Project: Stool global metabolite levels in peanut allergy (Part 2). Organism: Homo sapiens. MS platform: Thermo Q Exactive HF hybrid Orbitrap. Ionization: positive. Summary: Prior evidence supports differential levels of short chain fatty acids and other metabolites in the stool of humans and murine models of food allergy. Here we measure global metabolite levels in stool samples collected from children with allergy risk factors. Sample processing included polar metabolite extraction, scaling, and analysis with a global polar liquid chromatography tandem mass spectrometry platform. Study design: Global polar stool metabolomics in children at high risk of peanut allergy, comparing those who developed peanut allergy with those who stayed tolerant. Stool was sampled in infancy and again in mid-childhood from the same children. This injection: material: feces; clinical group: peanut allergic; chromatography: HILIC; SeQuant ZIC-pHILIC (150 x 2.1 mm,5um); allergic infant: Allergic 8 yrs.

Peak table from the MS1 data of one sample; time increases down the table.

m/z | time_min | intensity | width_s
239.103 | 3.73 | 1.2e5 | 20
144.048 | 3.75 | 3.0e5 | 16
258.150 | 3.75 | 2.7e5 | 10
252.123 | 3.75 | 2.5e5 | 23
246.171 | 3.75 | 2.1e5 | 16
239.150 | 3.75 | 1.8e5 | 9
206.085 | 3.78 | 4.5e5 | 35
323.159 | 3.78 | 2.9e5 | 34
88.076 | 3.78 | 2.9e5 | 23
143.107 | 3.78 | 2.8e5 | 38
198.076 | 3.78 | 2.4e5 | 18
252.133 | 3.78 | 2.1e5 | 12
209.154 | 3.78 | 1.9e5 | 32
229.179 | 3.78 | 1.8e5 | 28
214.107 | 3.78 | 1.7e5 | 35
364.268 | 3.78 | 1.7e5 | 33
238.072 | 3.78 | 1.5e5 | 25
250.112 | 3.78 | 1.1e5 | 13
281.107 | 3.78 | 1.0e5 | 18
210.076 | 3.80 | 3.6e5 | 26
142.086 | 3.80 | 3.5e5 | 22
146.118 | 3.80 | 3.4e5 | 20
264.143 | 3.80 | 2.3e5 | 29
417.200 | 3.80 | 2.0e5 | 30
234.134 | 3.80 | 2.0e5 | 24
184.097 | 3.80 | 1.6e5 | 19
252.135 | 3.80 | 1.6e5 | 21
364.271 | 3.80 | 1.6e5 | 24
214.091 | 3.80 | 1.3e5 | 50
130.087 | 3.80 | 1.0e5 | 16
128.107 | 3.82 | 4.8e5 | 23
175.116 | 3.82 | 4.4e5 | 31
86.097 | 3.82 | 4.1e5 | 12
142.087 | 3.82 | 3.4e5 | 15
323.161 | 3.82 | 2.5e5 | 64
238.107 | 3.82 | 2.5e5 | 12
247.111 | 3.82 | 2.2e5 | 16
173.129 | 3.82 | 1.6e5 | 39
139.018 | 3.82 | 1.4e5 | 16
238.070 | 3.82 | 1.3e5 | 47
244.097 | 3.82 | 1.0e5 | 22
139.087 | 3.82 | 9.8e4 | 20
103.087 | 3.84 | 5.0e5 | 12
255.065 | 3.84 | 3.8e5 | 8
152.017 | 3.84 | 3.2e5 | 13
146.981 | 3.84 | 2.2e5 | 18
271.059 | 3.84 | 2.1e5 | 15
417.204 | 3.84 | 1.9e5 | 30
236.091 | 3.84 | 1.7e5 | 28
211.108 | 3.84 | 1.3e5 | 8
144.102 | 3.91 | 4.4e5 | 20
86.097 | 3.91 | 3.3e5 | 15
247.111 | 3.91 | 1.8e5 | 24
185.129 | 3.91 | 1.7e5 | 9
271.061 | 3.91 | 1.6e5 | 20
322.224 | 3.91 | 1.5e5 | 24
256.119 | 3.91 | 1.3e5 | 69
284.198 | 3.91 | 1.2e5 | 34
198.053 | 3.91 | 1.1e5 | 13
213.123 | 3.91 | 1.0e5 | 15
167.994 | 3.93 | 4.8e5 | 9
164.071 | 3.93 | 4.7e5 | 22
255.065 | 3.93 | 4.2e5 | 12
228.123 | 3.93 | 9.9e4 | 44
254.151 | 3.95 | 2.1e5 | 37
284.195 | 3.98 | 1.1e5 | 46
271.081 | 4.00 | 6.6e5 | 21
288.109 | 4.00 | 3.8e5 | 20
225.123 | 4.00 | 2.9e5 | 30
254.149 | 4.00 | 2.5e5 | 38
128.107 | 4.00 | 2.4e5 | 18
136.022 | 4.00 | 9.9e4 | 7
252.123 | 4.02 | 2.3e5 | 20
322.221 | 4.02 | 1.5e5 | 41
288.107 | 4.04 | 4.4e5 | 21
194.081 | 4.04 | 3.7e5 | 33
220.118 | 4.04 | 2.9e5 | 25
158.082 | 4.04 | 1.6e5 | 36
146.082 | 4.04 | 1.5e5 | 19
198.076 | 4.04 | 1.0e5 | 9
110.060 | 4.06 | 4.6e5 | 14
213.099 | 4.06 | 2.5e5 | 60
210.113 | 4.06 | 2.3e5 | 40
244.155 | 4.06 | 1.6e5 | 21
201.124 | 4.06 | 1.2e5 | 9
196.097 | 4.09 | 3.4e5 | 24
175.108 | 4.09 | 2.0e5 | 31
240.134 | 4.09 | 1.3e5 | 17
111.045 | 4.09 | 1.3e5 | 23
231.135 | 4.11 | 1.4e5 | 8
174.059 | 4.15 | 1.3e5 | 51
327.176 | 4.17 | 1.1e5 | 46
130.087 | 4.19 | 2.4e5 | 33
116.053 | 4.21 | 3.5e5 | 27
232.155 | 4.21 | 3.4e5 | 37
148.076 | 4.21 | 2.1e5 | 50
269.174 | 4.21 | 1.9e5 | 64
244.117 | 4.21 | 1.7e5 | 54
197.092 | 4.21 | 1.4e5 | 20
148.043 | 4.21 | 1.4e5 | 17
327.179 | 4.21 | 1.1e5 | 40
105.043 | 4.21 | 1.1e5 | 31
125.071 | 4.21 | 9.8e4 | 14
151.033 | 4.23 | 4.7e5 | 13
144.066 | 4.23 | 3.5e5 | 47
271.081 | 4.23 | 2.5e5 | 10
211.108 | 4.23 | 2.1e5 | 35
181.097 | 4.23 | 2.0e5 | 49
180.102 | 4.23 | 1.6e5 | 27
194.065 | 4.23 | 1.3e5 | 46
334.163 | 4.23 | 1.0e5 | 57
183.113 | 4.25 | 3.9e5 | 33
174.022 | 4.25 | 3.7e5 | 28
174.055 | 4.25 | 1.9e5 | 45
176.038 | 4.25 | 1.1e5 | 20
287.115 | 4.25 | 1.0e5 | 28
236.091 | 4.25 | 1.0e5 | 7
338.343 | 4.25 | 1.0e5 | 88
248.115 | 4.28 | 3.2e5 | 7
234.078 | 4.28 | 1.5e5 | 56
152.071 | 4.28 | 1.2e5 | 19
264.143 | 4.30 | 1.7e5 | 36
237.124 | 4.30 | 1.6e5 | 43
133.098 | 4.30 | 1.1e5 | 19
238.107 | 4.34 | 5.8e5 | 50
96.045 | 4.34 | 5.2e5 | 11
225.124 | 4.34 | 3.0e5 | 21
128.071 | 4.34 | 1.9e5 | 8
201.124 | 4.34 | 1.6e5 | 25
231.134 | 4.34 | 1.6e5 | 53
172.007 | 4.34 | 1.5e5 | 26
226.108 | 4.34 | 1.4e5 | 19
235.108 | 4.34 | 1.2e5 | 8
236.096 | 4.34 | 1.2e5 | 58
238.072 | 4.34 | 1.0e5 | 15
135.102 | 4.36 | 6.5e5 | 86
248.114 | 4.36 | 5.6e5 | 33
269.176 | 4.36 | 2.2e5 | 50
191.045 | 4.36 | 1.7e5 | 13
271.082 | 4.36 | 1.5e5 | 14
194.104 | 4.36 | 1.4e5 | 23
90.092 | 4.36 | 1.4e5 | 50
240.134 | 4.36 | 1.1e5 | 53
128.107 | 4.36 | 1.1e5 | 13
209.101 | 4.36 | 9.8e4 | 34
227.092 | 4.38 | 3.9e5 | 43
134.082 | 4.38 | 3.2e5 | 16
86.061 | 4.38 | 1.6e5 | 15
287.112 | 4.38 | 1.1e5 | 19
176.038 | 4.38 | 1.0e5 | 18
140.035 | 4.40 | 5.0e5 | 23
214.108 | 4.40 | 1.5e5 | 25
150.055 | 4.40 | 1.3e5 | 18
232.118 | 4.40 | 1.1e5 | 79
191.053 | 4.42 | 2.7e5 | 38
95.061 | 4.42 | 1.1e5 | 18
334.166 | 4.44 | 1.1e5 | 45
106.033 | 4.46 | 1.3e5 | 22
127.087 | 4.46 | 1.3e5 | 16
159.113 | 4.48 | 6.6e5 | 25
172.108 | 4.48 | 2.6e5 | 19
219.087 | 4.48 | 2.1e5 | 20
150.059 | 4.48 | 1.6e5 | 34
338.340 | 4.48 | 1.2e5 | 23
239.138 | 4.48 | 1.2e5 | 16
141.066 | 4.48 | 1.0e5 | 11
169.122 | 4.48 | 1.0e5 | 26
252.124 | 4.51 | 2.8e5 | 59
216.123 | 4.51 | 1.1e5 | 30
254.101 | 4.53 | 2.6e5 | 16
72.045 | 4.53 | 1.8e5 | 16
234.076 | 4.53 | 1.2e5 | 48
216.143 | 4.55 | 3.4e5 | 30
160.043 | 4.55 | 3.3e5 | 16
247.110 | 4.55 | 1.8e5 | 36
86.097 | 4.55 | 1.6e5 | 20
261.143 | 4.55 | 1.5e5 | 43
255.132 | 4.55 | 1.3e5 | 6
183.113 | 4.55 | 1.2e5 | 10
214.091 | 4.55 | 1.2e5 | 37
231.135 | 4.57 | 1.2e5 | 23
233.915 | 4.63 | 2.1e5 | 12
235.912 | 4.63 | 1.6e5 | 11
210.113 | 4.63 | 1.5e5 | 20
155.046 | 4.63 | 1.3e5 | 16
235.914 | 4.65 | 1.7e5 | 10
243.098 | 4.67 | 5.6e5 | 20
252.122 | 4.67 | 2.8e5 | 71
123.056 | 4.67 | 2.1e5 | 23
214.108 | 4.67 | 1.8e5 | 14
191.046 | 4.67 | 1.8e5 | 26
235.118 | 4.67 | 1.6e5 | 19
152.071 | 4.67 | 1.5e5 | 19
282.132 | 4.67 | 1.4e5 | 60
176.038 | 4.67 | 1.3e5 | 41
226.108 | 4.67 | 1.2e5 | 21
181.097 | 4.67 | 1.2e5 | 18
200.056 | 4.67 | 1.1e5 | 19
204.069 | 4.67 | 1.1e5 | 21
220.119 | 4.67 | 1.0e5 | 34
167.082 | 4.69 | 3.6e5 | 79
201.124 | 4.69 | 1.7e5 | 35
261.146 | 4.69 | 1.2e5 | 77
240.135 | 4.69 | 1.1e5 | 37
225.088 | 4.69 | 1.0e5 | 16
227.102 | 4.72 | 9.8e4 | 37
243.098 | 4.74 | 4.8e5 | 14
137.071 | 4.74 | 2.4e5 | 38
255.169 | 4.74 | 2.4e5 | 46
235.120 | 4.74 | 1.7e5 | 24
90.056 | 4.74 | 1.6e5 | 17
146.081 | 4.74 | 1.6e5 | 10
111.056 | 4.74 | 1.3e5 | 22
176.092 | 4.76 | 4.9e5 | 31
130.066 | 4.76 | 2.7e5 | 30
265.105 | 4.76 | 1.4e5 | 35
223.107 | 4.76 | 1.3e5 | 24
148.043 | 4.76 | 1.2e5 | 19
97.040 | 4.78 | 2.3e5 | 16
263.104 | 4.78 | 1.3e5 | 22
197.092 | 4.80 | 3.2e5 | 54
255.171 | 4.80 | 2.3e5 | 47
237.124 | 4.82 | 1.5e5 | 11
140.071 | 4.84 | 2.7e5 | 41
86.097 | 4.84 | 1.9e5 | 22
190.053 | 4.84 | 1.7e5 | 22
100.076 | 4.84 | 1.6e5 | 37
210.113 | 4.84 | 1.5e5 | 21
213.124 | 4.86 | 5.5e5 | 35
171.113 | 4.86 | 5.2e5 | 110
237.122 | 4.86 | 3.1e5 | 52
281.150 | 4.86 | 2.4e5 | 48
141.066 | 4.86 | 1.9e5 | 19
95.061 | 4.86 | 1.6e5 | 17
347.183 | 4.86 | 1.4e5 | 65
224.091 | 4.86 | 1.2e5 | 10
217.118 | 4.86 | 1.1e5 | 25
151.097 | 4.86 | 1.1e5 | 22
225.087 | 4.86 | 1.0e5 | 13
105.043 | 4.86 | 1.0e5 | 38
172.097 | 4.89 | 5.9e5 | 36
120.066 | 4.89 | 3.2e5 | 17
251.137 | 4.89 | 3.0e5 | 17
214.108 | 4.89 | 2.9e5 | 25
171.077 | 4.89 | 2.3e5 | 32
267.135 | 4.89 | 1.7e5 | 71
203.049 | 4.89 | 1.1e5 | 34
202.054 | 4.89 | 1.0e5 | 12
273.096 | 4.89 | 9.8e4 | 21
225.122 | 4.91 | 3.0e5 | 25
288.190 | 4.91 | 1.6e5 | 77
168.077 | 4.93 | 4.1e5 | 16
254.103 | 4.93 | 3.1e5 | 31
211.108 | 4.93 | 2.8e5 | 42
171.150 | 4.93 | 2.2e5 | 38
171.014 | 4.93 | 2.2e5 | 21
141.066 | 4.93 | 2.1e5 | 13
202.108 | 4.93 | 1.9e5 | 71
132.102 | 4.93 | 1.9e5 | 21
251.137 | 4.96 | 4.0e5 | 12
232.155 | 4.96 | 3.8e5 | 36
234.077 | 4.96 | 3.6e5 | 23
302.148 | 4.96 | 3.1e5 | 39
213.099 | 4.96 | 2.9e5 | 47
254.102 | 4.96 | 2.8e5 | 55
200.128 | 4.96 | 2.5e5 | 35
86.097 | 4.96 | 2.2e5 | 15
281.148 | 4.96 | 2.1e5 | 64
223.108 | 4.96 | 2.0e5 | 29
218.103 | 4.96 | 1.8e5 | 36
224.129 | 4.96 | 1.5e5 | 37
347.179 | 4.96 | 1.4e5 | 65
170.093 | 4.96 | 1.4e5 | 29
214.091 | 4.96 | 1.2e5 | 21
260.148 | 4.96 | 1.1e5 | 31
273.098 | 4.96 | 1.1e5 | 22
310.175 | 4.96 | 1.0e5 | 25
168.123 | 4.96 | 1.0e5 | 19
72.082 | 4.96 | 1.0e5 | 7
278.161 | 4.98 | 2.6e5 | 49
255.132 | 4.98 | 2.4e5 | 32
243.135 | 4.98 | 1.9e5 | 49
218.102 | 4.98 | 1.8e5 | 34
273.125 | 4.98 | 1.7e5 | 54
205.127 | 4.98 | 1.7e5 | 44
138.055 | 4.98 | 1.3e5 | 11
274.177 | 4.98 | 1.3e5 | 46
227.103 | 5.00 | 2.8e5 | 15
243.099 | 5.00 | 2.1e5 | 5
304.185 | 5.00 | 1.2e5 | 44
206.102 | 5.00 | 9.9e4 | 32
302.151 | 5.02 | 3.0e5 | 42
150.059 | 5.02 | 2.7e5 | 8
204.087 | 5.02 | 2.1e5 | 30
161.092 | 5.02 | 1.9e5 | 20
174.076 | 5.02 | 1.6e5 | 25
188.128 | 5.02 | 1.5e5 | 19
265.103 | 5.02 | 1.4e5 | 46
238.052 | 5.02 | 1.1e5 | 39
149.071 | 5.02 | 1.0e5 | 11
130.087 | 5.04 | 1.2e5 | 21
229.216 | 5.04 | 1.0e5 | 16
237.122 | 5.06 | 2.2e5 | 11
128.054 | 5.06 | 1.7e5 | 6
118.087 | 5.06 | 1.0e5 | 9
246.170 | 5.09 | 6.7e5 | 25
193.123 | 5.09 | 5.3e5 | 55
132.102 | 5.09 | 2.2e5 | 11
234.134 | 5.09 | 1.6e5 | 65
177.066 | 5.09 | 1.3e5 | 13
98.061 | 5.09 | 1.3e5 | 28
201.124 | 5.09 | 1.0e5 | 16
227.103 | 5.10 | 3.0e5 | 19
278.158 | 5.10 | 2.5e5 | 64
263.104 | 5.10 | 1.9e5 | 13
156.066 | 5.10 | 1.6e5 | 42
177.055 | 5.10 | 1.3e5 | 24
224.129 | 5.10 | 1.2e5 | 8
272.125 | 5.13 | 2.6e5 | 29
238.118 | 5.13 | 1.7e5 | 14
183.077 | 5.13 | 1.5e5 | 44
182.031 | 5.13 | 1.4e5 | 21
282.135 | 5.13 | 1.4e5 | 9
251.101 | 5.13 | 1.3e5 | 24
192.123 | 5.13 | 1.1e5 | 24
230.138 | 5.13 | 1.0e5 | 21
193.053 | 5.15 | 2.0e5 | 20
225.087 | 5.15 | 2.0e5 | 27
237.122 | 5.15 | 1.5e5 | 31
273.127 | 5.15 | 1.3e5 | 58
180.066 | 5.15 | 1.3e5 | 25
124.014 | 5.17 | 3.2e5 | 8
113.071 | 5.17 | 2.9e5 | 18
163.043 | 5.17 | 2.0e5 | 29
255.145 | 5.19 | 5.3e5 | 24
140.071 | 5.19 | 2.1e5 | 20
238.119 | 5.21 | 2.8e5 | 37
184.097 | 5.21 | 2.3e5 | 36
116.048 | 5.21 | 1.4e5 | 19
214.091 | 5.21 | 1.3e5 | 8
209.092 | 5.21 | 1.3e5 | 27
116.094 | 5.21 | 1.2e5 | 7
245.130 | 5.21 | 1.1e5 | 21
225.095 | 5.21 | 1.1e5 | 6
227.151 | 5.21 | 9.8e4 | 21
140.082 | 5.24 | 4.6e5 | 18
263.140 | 5.24 | 4.2e5 | 14
157.098 | 5.24 | 3.6e5 | 17
124.064 | 5.24 | 2.9e5 | 9
272.123 | 5.24 | 2.8e5 | 30
182.082 | 5.24 | 2.7e5 | 50
197.129 | 5.24 | 2.0e5 | 11
264.108 | 5.24 | 1.4e5 | 16
304.188 | 5.24 | 1.3e5 | 33
132.048 | 5.24 | 1.2e5 | 6
283.127 | 5.24 | 1.1e5 | 14
187.116 | 5.24 | 1.1e5 | 31
251.104 | 5.24 | 1.1e5 | 26
267.133 | 5.26 | 1.6e5 | 75
126.067 | 5.26 | 1.5e5 | 19
116.093 | 5.26 | 1.3e5 | 20
154.061 | 5.26 | 1.2e5 | 12
246.171 | 5.28 | 4.6e5 | 11
226.072 | 5.28 | 1.8e5 | 21
225.095 | 5.28 | 1.7e5 | 7
222.133 | 5.28 | 1.6e5 | 44
273.128 | 5.28 | 1.3e5 | 15
277.128 | 5.28 | 1.2e5 | 33
274.130 | 5.28 | 1.1e5 | 27
300.134 | 5.28 | 1.1e5 | 9
285.143 | 5.28 | 1.1e5 | 34
219.134 | 5.28 | 1.0e5 | 25
211.134 | 5.31 | 3.3e5 | 11
202.108 | 5.31 | 1.8e5 | 49
174.056 | 5.31 | 1.7e5 | 5
226.127 | 5.31 | 1.6e5 | 15
163.133 | 5.33 | 1.9e5 | 15
203.184 | 5.33 | 1.8e5 | 14
174.113 | 5.33 | 1.6e5 | 28
237.099 | 5.33 | 1.1e5 | 23
152.059 | 5.33 | 1.1e5 | 17
330.200 | 5.33 | 1.1e5 | 42
207.101 | 5.33 | 1.0e5 | 28
255.146 | 5.36 | 4.5e5 | 11
230.103 | 5.36 | 4.2e5 | 34
146.981 | 5.36 | 3.7e5 | 28
280.119 | 5.36 | 2.9e5 | 36
200.092 | 5.36 | 2.8e5 | 12
250.111 | 5.36 | 2.5e5 | 24
174.149 | 5.36 | 2.3e5 | 12
252.108 | 5.36 | 2.2e5 | 24
364.271 | 5.36 | 2.1e5 | 16
138.055 | 5.36 | 1.9e5 | 25
198.076 | 5.36 | 1.7e5 | 32
326.206 | 5.36 | 1.7e5 | 28
369.226 | 5.36 | 1.3e5 | 7
320.109 | 5.36 | 1.3e5 | 15
132.048 | 5.36 | 1.3e5 | 12
183.102 | 5.36 | 1.2e5 | 8
240.123 | 5.36 | 1.1e5 | 12
